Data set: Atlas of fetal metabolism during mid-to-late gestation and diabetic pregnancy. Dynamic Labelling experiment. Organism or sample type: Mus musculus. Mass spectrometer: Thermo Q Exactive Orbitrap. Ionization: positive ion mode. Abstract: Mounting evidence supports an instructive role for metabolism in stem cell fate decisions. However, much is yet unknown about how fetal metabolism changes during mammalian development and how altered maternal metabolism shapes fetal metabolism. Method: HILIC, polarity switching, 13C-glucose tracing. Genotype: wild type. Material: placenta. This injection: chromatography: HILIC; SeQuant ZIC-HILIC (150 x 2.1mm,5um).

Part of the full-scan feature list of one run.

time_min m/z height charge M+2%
10.44 502.0002 2.3e4 - -
10.44 528.9374 2.2e4 - -
10.44 550.9192 1.2e4 - -
10.44 209.0593 3.4e3 - -
10.44 362.0216 2.9e3 - -
10.44 170.1283 2.8e3 - -
10.44 157.1218 2.6e3 - -
10.49 191.1133 6.9e3 - -
10.49 428.0347 4.1e3 - -
10.49 374.9017 3.7e3 - -
10.49 183.1376 2.6e3 - -
10.49 125.0820 2.6e3 - -
10.55 112.1079 1.3e4 - -
10.55 173.1028 5.2e3 - -
10.55 124.0867 3.6e3 - -
10.55 87.0444 2.8e3 - -
10.61 258.9790 7.4e4 1 12
10.61 205.1290 7.3e4 - -
10.61 537.0966 4.0e4 1 -
10.61 306.0740 3.1e4 - -
10.61 328.0559 2.6e4 - -
10.61 320.9530 1.3e4 - -
10.61 537.5980 1.2e4 2 -
10.61 216.0656 9.4e3 - -
10.61 378.9372 8.8e3 - -
10.61 262.0494 5.7e3 - -
10.61 330.0714 4.8e3 - -
10.61 185.1168 3.5e3 - -
10.61 128.0816 3.0e3 - -
10.66 230.9893 6.6e4 - -
10.66 483.9894 3.7e4 - -
10.66 280.9608 3.4e4 - -
10.66 451.0050 3.2e4 - -
10.66 252.9710 2.9e4 - -
10.66 210.0603 2.5e4 - -
10.66 154.9687 2.4e4 - -
10.66 147.0283 1.9e4 - -
10.66 472.9869 1.7e4 - -
10.66 356.9553 1.4e4 - -
10.66 193.0336 1.3e4 - -
10.66 205.1542 1.3e4 - -
10.66 448.0839 1.3e4 - -
10.66 175.0232 1.1e4 - -
10.66 505.9715 1.1e4 - -
10.66 274.9528 1.0e4 - -
10.66 289.9792 1.0e4 - -
10.66 132.9869 1.0e4 - -
10.66 129.0179 9.4e3 - -
10.66 340.9702 7.7e3 - -
10.66 234.0640 7.2e3 - -
10.66 296.9346 6.0e3 - -
10.66 386.9242 5.2e3 - -
10.66 314.1780 3.7e3 - -
10.66 111.0917 3.5e3 - -
10.66 121.0646 3.5e3 - -
10.66 171.1009 3.3e3 - -
10.72 344.0474 6.7e3 - -
10.72 136.1117 3.4e3 - -
10.72 152.0701 3.1e3 - -
10.77 109.0761 6.8e4 1 -
10.77 328.0736 3.0e4 - -
10.77 209.0681 2.3e4 - -
10.77 341.0019 2.2e4 - -
10.77 97.0762 4.2e3 - -
10.82 322.9914 8.2e4 1 8
10.82 742.1985 6.1e4 1 -
10.82 362.9837 2.4e4 - -
10.82 306.0918 1.8e4 - -
10.82 384.9655 1.7e4 - -
10.82 764.1804 1.7e4 - -
10.82 263.0863 1.2e4 - -
10.82 329.0115 1.1e4 - -
10.82 326.0014 1.1e4 - -
10.82 406.9473 9.8e3 - -
10.82 786.1623 8.8e3 - -
10.82 112.1175 6.0e3 - -
10.82 228.2312 5.8e3 - -
10.82 933.4924 5.2e3 - -
10.82 103.0867 3.4e3 - -
10.82 202.0679 3.2e3 - -
10.88 266.9655 2.7e4 - -
10.88 988.8164 2.2e4 - -
10.88 988.7596 1.6e4 - -
10.88 988.8766 1.4e4 - -
10.88 988.4644 1.3e4 - -
10.88 186.1596 1.2e4 - -
10.88 288.9472 8.2e3 - -
10.88 617.1039 5.1e3 - -
10.88 168.9892 5.1e3 - -
10.88 262.9058 4.1e3 - -
10.88 332.9108 4.0e3 - -
10.93 988.7001 2.7e4 - -
10.93 988.6428 2.1e4 - -
10.93 933.7726 1.9e4 - -
10.93 988.5232 1.8e4 - -
10.93 933.7164 1.6e4 - -
10.93 933.6590 1.6e4 3 -
10.93 988.9364 1.6e4 - -
10.93 933.6043 1.4e4 3 -
10.93 934.0493 1.4e4 - -
10.93 988.4048 1.0e4 - -
10.93 310.9290 6.7e3 - -
10.93 202.8851 5.0e3 - -
10.93 932.6564 3.9e3 - -
10.93 344.2262 3.0e3 - -
10.93 203.0520 2.7e3 - -
10.99 988.5818 2.1e4 - -
10.99 933.8270 1.8e4 - -
10.99 933.5487 1.3e4 3 -
10.99 161.1280 1.1e4 - -
10.99 884.6255 9.0e3 - -
10.99 989.1114 5.6e3 - -
10.99 203.1577 5.5e3 - -
10.99 280.2622 3.0e3 - -
11.04 204.1469 1.5e4 - -
11.04 158.1283 9.0e3 - -
11.04 988.2861 4.5e3 - -
11.04 224.8803 4.2e3 - -
11.04 346.8794 3.3e3 - -
11.10 112.1087 1.2e4 - -
11.10 284.8875 4.0e3 - -
11.10 115.1229 3.7e3 - -
11.10 326.8799 2.6e3 - -
11.16 920.8195 6.9e3 - -
11.16 292.8748 4.3e3 - -
11.22 112.1162 1.3e4 - -
11.22 920.6754 7.7e3 - -
11.22 140.0369 6.8e3 - -
11.22 920.3902 6.3e3 - -
11.22 218.1491 6.2e3 - -
11.22 272.0188 4.1e3 - -
11.22 80.9482 3.2e3 - -
11.22 209.0592 3.0e3 - -
11.22 244.8694 2.9e3 - -
11.28 301.1510 2.3e4 - -
11.28 250.0371 1.7e4 - -
11.28 459.6152 1.3e4 - -
11.28 213.1200 1.1e4 - -
11.28 122.0267 7.2e3 - -
11.28 920.5331 7.1e3 - -
11.28 444.2683 6.7e3 - -
11.28 163.1072 5.8e3 - -
11.28 160.9009 4.5e3 - -
11.28 323.1327 3.0e3 - -
11.28 212.1636 3.0e3 - -
11.28 87.0444 2.9e3 - -
11.28 179.9898 2.7e3 - -
11.33 155.0785 1.1e4 - -
11.33 177.0604 1.0e4 - -
11.33 70.0656 6.7e3 - -
11.33 920.9589 5.3e3 - -
11.33 300.1907 4.4e3 - -
11.33 200.1276 2.9e3 - -
11.39 523.9957 7.8e4 1 -
11.39 115.0865 6.3e4 1 -
11.39 405.0076 3.4e4 - -
11.39 279.6849 1.6e4 2 -
11.39 598.0654 1.3e4 - -
11.39 603.0210 1.3e4 - -
11.39 499.0775 1.1e4 - -
11.39 625.0028 7.9e3 - -
11.39 589.9413 7.8e3 - -
11.39 646.9840 5.7e3 - -
11.39 137.0454 2.6e3 - -
11.39 138.0658 2.5e3 - -
11.45 545.9775 2.2e4 - -
11.45 567.9592 1.6e4 - -
11.51 239.1128 9.3e3 - -
11.51 621.3151 4.0e3 - -
11.51 195.1374 3.1e3 - -
11.51 186.0756 2.8e3 - -
11.51 110.1045 2.6e3 - -
11.56 145.1331 1.2e4 - -
11.56 341.0019 1.1e4 - -
11.56 138.0546 7.0e3 - -
11.56 332.1838 3.3e3 - -
11.56 292.0343 3.2e3 - -
11.56 227.1999 3.0e3 - -
11.62 226.9035 2.1e4 - -
11.62 366.8720 4.3e3 - -
11.62 206.0662 3.0e3 - -
11.62 388.2521 2.8e3 - -
11.68 175.1436 1.5e4 - -
11.68 288.2269 1.0e4 - -
11.68 362.0215 6.3e3 - -
11.68 828.0843 6.0e3 - -
11.68 264.8881 5.9e3 - -
11.68 204.9219 5.6e3 - -
11.68 332.8671 5.5e3 - -
11.68 240.1697 4.1e3 - -
11.68 398.8381 3.1e3 - -
11.68 136.1117 2.9e3 - -
11.68 424.8577 2.9e3 - -
11.68 97.0398 2.8e3 - -
11.68 212.0610 2.8e3 - -
11.68 209.1531 2.7e3 - -
11.68 304.8803 2.5e3 - -
11.68 271.2255 2.4e3 - -
11.68 105.0699 2.3e3 - -
11.74 130.0859 7.8e4 - -
